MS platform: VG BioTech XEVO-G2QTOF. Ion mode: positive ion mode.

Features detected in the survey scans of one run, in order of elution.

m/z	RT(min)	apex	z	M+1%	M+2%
169.977	5.27	3.2e2	-	-	-
336.106	5.28	4.4e2	-	-	-
112.018	5.28	6.2e2	-	-	-
342.265	5.28	2.8e2	-	-	-
543.213	5.28	3.5e2	-	-	-
171.991	5.28	3.2e2	-	-	-
156.966	5.28	3.0e2	-	-	-
182.985	5.29	3.6e2	-	-	-
323.258	5.29	2.8e2	-	-	-
154.988	5.29	2.8e2	-	-	-
199.987	5.30	3.8e2	-	-	-
202.129	5.30	4.1e2	-	-	-
138.127	5.30	4.8e2	-	-	-
369.120	5.30	2.8e2	-	-	-
252.108	5.31	3.9e2	-	-	-
503.321	5.31	3.5e2	-	-	-
218.101	5.31	4.0e2	-	-	-
202.125	5.31	3.2e2	-	-	-
169.980	5.31	2.8e2	-	-	-
218.110	5.31	2.7e2	-	-	-
451.074	5.32	4.7e2	-	-	-
171.991	5.32	2.9e2	-	-	-
207.066	5.32	6.3e2	-	-	-
182.986	5.32	5.1e2	-	-	-
113.964	5.33	2.6e2	-	-	-
207.068	5.33	3.7e2	-	-	-
159.964	5.34	3.6e2	-	-	-
141.960	5.34	5.3e2	-	-	-
199.988	5.35	3.5e2	-	-	-
543.206	5.35	3.2e2	-	-	-
156.968	5.35	2.7e2	-	-	-
171.993	5.36	3.6e2	-	-	-
169.979	5.36	3.1e2	-	-	-
543.218	5.36	2.9e2	-	-	-
182.984	5.36	4.3e2	-	-	-
207.066	5.37	3.3e2	-	-	-
575.179	5.37	4.9e2	-	-	-
575.171	5.38	4.7e2	-	-	-
159.964	5.38	4.4e2	-	-	-
158.004	5.38	5.1e2	-	-	-
323.261	5.39	4.0e2	-	-	-
130.009	5.39	2.7e2	-	-	-
154.990	5.39	3.6e2	-	-	-
199.989	5.40	2.8e2	-	-	-
323.259	5.41	4.4e2	-	-	-
503.319	5.41	4.4e2	1	38	-
182.986	5.41	5.1e2	-	-	-
128.950	5.41	3.5e2	-	-	-
503.328	5.41	3.0e2	-	-	-
544.207	5.42	3.7e2	-	-	-
182.984	5.42	6.5e2	-	-	-
112.018	5.42	6.0e2	-	-	-
113.963	5.43	3.9e2	-	-	-
199.993	5.43	3.7e2	-	-	-
199.986	5.43	3.7e2	-	-	-
163.111	5.43	3.0e2	-	-	-
169.977	5.44	3.2e2	-	-	-
335.062	5.44	3.0e2	-	-	-
163.112	5.45	5.1e2	-	-	-
189.091	5.45	4.6e2	-	-	-
207.103	5.45	4.1e2	1	18	-
394.035	5.45	3.6e2	-	-	-
158.002	5.47	3.8e2	-	-	-
421.182	5.47	4.9e2	-	-	-
133.101	5.47	4.5e2	-	-	-
171.147	5.47	3.0e2	-	-	-
171.997	5.47	3.6e2	-	-	-
192.142	5.47	2.7e2	-	-	-
526.196	5.47	5.9e2	-	-	-
113.966	5.48	2.9e2	-	-	-
159.965	5.48	2.7e2	-	-	-
209.154	5.48	3.5e2	-	-	-
596.120	5.48	5.6e2	-	-	-
507.187	5.48	4.8e2	-	-	-
581.164	5.48	4.8e2	-	-	-
544.203	5.48	4.3e2	-	-	-
597.127	5.48	5.2e2	-	-	-
421.193	5.49	4.4e2	-	-	-
157.999	5.49	3.6e2	-	-	-
128.953	5.49	2.8e2	-	-	-
421.180	5.49	3.9e2	-	-	-
647.128	5.50	2.8e2	-	-	-
154.990	5.50	3.5e2	-	-	-
143.070	5.50	3.0e2	-	-	-
182.982	5.51	4.7e2	-	-	-
169.978	5.51	3.9e2	-	-	-
184.983	5.51	3.5e2	-	-	-
159.962	5.52	2.7e2	-	-	-
113.962	5.52	3.0e2	-	-	-
199.990	5.53	4.0e2	-	-	-
156.969	5.53	2.7e2	-	-	-
191.146	5.54	3.7e2	-	-	-
141.959	5.55	4.4e2	-	-	-
171.993	5.55	3.5e2	-	-	-
159.962	5.56	3.4e2	-	-	-
199.987	5.56	3.0e2	-	-	-
225.149	5.56	3.7e2	-	-	-
154.990	5.57	3.6e2	-	-	-
169.975	5.57	3.2e2	-	-	-
182.988	5.59	4.5e2	-	-	-
